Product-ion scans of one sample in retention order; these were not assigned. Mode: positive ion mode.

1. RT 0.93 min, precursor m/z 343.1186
- very strong: 191.060	209.070
- strong: 165.043	227.036
- medium: 103.005	147.033	173.050	209.026
- weak: 84.995	121.014	129.021	183.053	193.059	210.073	229.033	307.140

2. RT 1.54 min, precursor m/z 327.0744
- very strong: 134.047	247.118
- medium: 175.073	248.121
- weak: 108.071	135.048	149.068	200.069	215.095

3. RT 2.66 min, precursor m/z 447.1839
- very strong: 447.187
- medium: 445.167

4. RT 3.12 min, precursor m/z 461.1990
- very strong: 461.199
- strong: 459.184
- weak: 133.086	459.115

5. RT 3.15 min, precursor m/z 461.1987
- very strong: 461.200
- strong: 459.184
- weak: 102.092

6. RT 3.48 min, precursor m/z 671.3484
- very strong: 671.345
- weak: 235.143	236.147	261.160	287.180	669.366	669.430

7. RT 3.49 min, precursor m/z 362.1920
- very strong: 362.189
- strong: 359.686
- medium: 89.061	207.056	233.066	251.080	277.094	337.673	359.181

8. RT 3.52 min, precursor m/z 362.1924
- very strong: 362.191
- medium: 89.062	138.089	189.045	233.068	251.077	277.099	338.902	359.682

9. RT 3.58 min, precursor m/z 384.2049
- very strong: 384.203
- medium: 133.086	381.195	381.697
- weak: 89.059	163.029	174.073	196.092	207.050	218.097	233.073	251.080	331.217	359.246	382.198

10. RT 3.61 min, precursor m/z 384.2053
- very strong: 205.129
- medium: 156.138	178.122	183.147
- weak: 133.084	206.130	331.220	332.884

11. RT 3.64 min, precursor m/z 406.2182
- very strong: 406.218
- medium: 89.061
- weak: 133.087	163.029	166.095	177.115	205.131	207.057	221.102	222.107	233.072	247.048	251.082	277.100	321.122	341.237	403.204	403.710	404.213

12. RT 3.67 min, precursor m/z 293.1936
- very strong: 230.106	248.116
- strong: 72.082
- medium: 193.074	212.096	231.109	257.118
- weak: 138.127	157.055	175.063	189.077	193.125	194.083	202.128	207.087	211.128	213.101	249.120	275.122

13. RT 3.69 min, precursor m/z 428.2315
- very strong: 428.232
- medium: 425.222	425.726
- weak: 89.059	133.085	138.126	144.077	155.069	156.138	161.060	174.076	177.113	196.088	207.057	218.100	221.138	233.069	240.110	251.079	277.096	284.134	303.114	321.120	328.668	403.208	403.715	426.227	426.725

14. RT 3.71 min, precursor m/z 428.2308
- very strong: 428.231
- medium: 89.060	133.085	425.219	425.725
- weak: 144.076	163.028	177.112	196.085	207.054	229.147	240.116	277.092	426.225

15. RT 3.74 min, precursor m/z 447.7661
- very strong: 133.086
- strong: 89.060	144.077	177.111	277.097
- medium: 139.052	196.088	207.059	218.102	221.142	233.067	240.108	251.081	321.123	409.168	425.222

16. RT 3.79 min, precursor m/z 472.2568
- very strong: 472.257
- medium: 469.249	469.750
- weak: 89.060	102.091	123.119	133.086	144.077	155.069	156.141	166.091	177.113	202.105	207.054	218.100	233.075	251.080	262.127	271.125	277.093	321.122	365.145	385.204	403.186	425.218	447.241	447.741	470.249

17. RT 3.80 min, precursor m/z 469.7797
- very strong: 133.086
- strong: 89.061	144.078	177.113	447.236
- medium: 233.062	240.108	251.080	262.126	321.124

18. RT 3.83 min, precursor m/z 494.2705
- very strong: 494.271
- medium: 491.261	491.764
- weak: 89.060	133.085	134.089	144.078	166.089	177.113	196.086	218.102	221.141	222.151	251.077	277.090	287.150	333.064	365.149	469.251	492.264	492.767

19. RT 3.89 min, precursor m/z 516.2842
- very strong: 516.283
- medium: 333.064	513.275
- weak: 89.061	102.091	133.085	144.077	177.111	334.068	385.045	491.266	513.783	514.283

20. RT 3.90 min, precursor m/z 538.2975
- very strong: 538.299
- medium: 535.291
- weak: 89.061	133.086	144.077	166.090	177.111	188.104	221.141	240.111	535.240	535.789	536.245	536.295	536.787

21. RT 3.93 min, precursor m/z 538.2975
- very strong: 538.297
- weak: 89.061	133.088	144.078	166.090	177.111	535.243	535.286	535.792	536.246

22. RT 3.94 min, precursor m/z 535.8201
- very strong: 533.258
- strong: 534.262
- weak: 89.058	102.069	124.082	133.087	177.111	329.159	534.211

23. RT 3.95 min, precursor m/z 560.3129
- very strong: 560.312
- weak: 89.060	133.085	144.075	166.093	177.113	188.101	537.890	557.305	557.761	557.802	558.308

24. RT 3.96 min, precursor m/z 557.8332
- very strong: 133.087
- strong: 144.075
- medium: 89.060	146.093	251.083

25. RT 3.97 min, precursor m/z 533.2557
- very strong: 533.259
- weak: 531.782	533.185

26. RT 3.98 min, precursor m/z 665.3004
- very strong: 665.300
- weak: 475.214	622.033	663.271

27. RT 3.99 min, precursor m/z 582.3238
- very strong: 582.325
- medium: 579.326
- weak: 133.086	144.076	177.113	579.816	580.297	580.815

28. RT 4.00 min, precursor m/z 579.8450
- very strong: 577.278
- strong: 133.086	578.289
- medium: 177.110

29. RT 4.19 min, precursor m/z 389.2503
- very strong: 389.251
- weak: 387.200

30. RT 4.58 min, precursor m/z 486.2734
- very strong: 486.273
- medium: 484.255
- weak: 134.060	135.063	231.105	428.861	446.866	484.190

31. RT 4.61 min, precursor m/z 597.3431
- very strong: 597.340
- medium: 595.348
- weak: 514.298

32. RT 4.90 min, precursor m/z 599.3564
- very strong: 599.358
- medium: 373.191	597.340
- weak: 155.069	375.206

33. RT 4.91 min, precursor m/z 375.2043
- very strong: 375.204
- strong: 373.189
- weak: 331.214	373.153

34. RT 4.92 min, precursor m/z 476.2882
- very strong: 476.288
- medium: 250.177
- weak: 251.180	389.217	391.235	474.275

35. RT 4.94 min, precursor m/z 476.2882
- very strong: 476.289
- medium: 250.178
- weak: 240.137	250.126	251.180	391.239	474.229	474.275

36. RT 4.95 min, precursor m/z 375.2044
- very strong: 375.204
- medium: 373.191

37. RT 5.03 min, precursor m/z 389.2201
- very strong: 389.219
- strong: 387.206
- weak: 258.185	302.148	303.151	343.235

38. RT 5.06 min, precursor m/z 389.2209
- very strong: 389.219
- medium: 387.204
- weak: 145.099	150.089	173.079	302.152	303.157	370.881

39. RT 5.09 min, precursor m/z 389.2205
- very strong: 389.220
- medium: 387.205
- weak: 155.070	173.079	258.187	302.157	303.157	373.185

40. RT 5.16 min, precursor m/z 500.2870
- very strong: 500.290
- medium: 415.245	498.272
- weak: 159.117

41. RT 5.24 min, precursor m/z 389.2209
- very strong: 389.219
- weak: 387.202

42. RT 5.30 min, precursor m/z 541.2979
- very strong: 541.299
- medium: 539.210
- weak: 469.244

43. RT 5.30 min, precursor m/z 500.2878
- very strong: 500.290
- medium: 415.235	498.277

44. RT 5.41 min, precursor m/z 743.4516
- very strong: 389.221
- strong: 377.220
- medium: 390.223	391.233
- weak: 378.224

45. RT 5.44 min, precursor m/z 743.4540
- very strong: 389.221
- strong: 377.220	390.225
- medium: 378.224	391.234
- weak: 155.070	392.242	740.459

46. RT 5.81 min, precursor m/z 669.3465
- very strong: 669.344
- medium: 622.026
- weak: 155.069	667.331

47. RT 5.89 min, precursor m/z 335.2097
- very strong: 335.208
- medium: 333.194

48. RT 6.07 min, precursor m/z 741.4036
- very strong: 741.403
- weak: 184.074	603.538

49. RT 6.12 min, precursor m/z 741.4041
- very strong: 741.405
- strong: 739.310
- medium: 184.075	737.499	738.508
- weak: 255.232	603.534	739.505

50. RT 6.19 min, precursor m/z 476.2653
- very strong: 255.232
- medium: 102.091	256.236	476.265
- weak: 352.282

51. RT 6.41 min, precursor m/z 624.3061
- very strong: 622.029
- strong: 624.307
- medium: 540.006
- weak: 477.990	558.019

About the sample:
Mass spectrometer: impact
Sample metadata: blank injection
Run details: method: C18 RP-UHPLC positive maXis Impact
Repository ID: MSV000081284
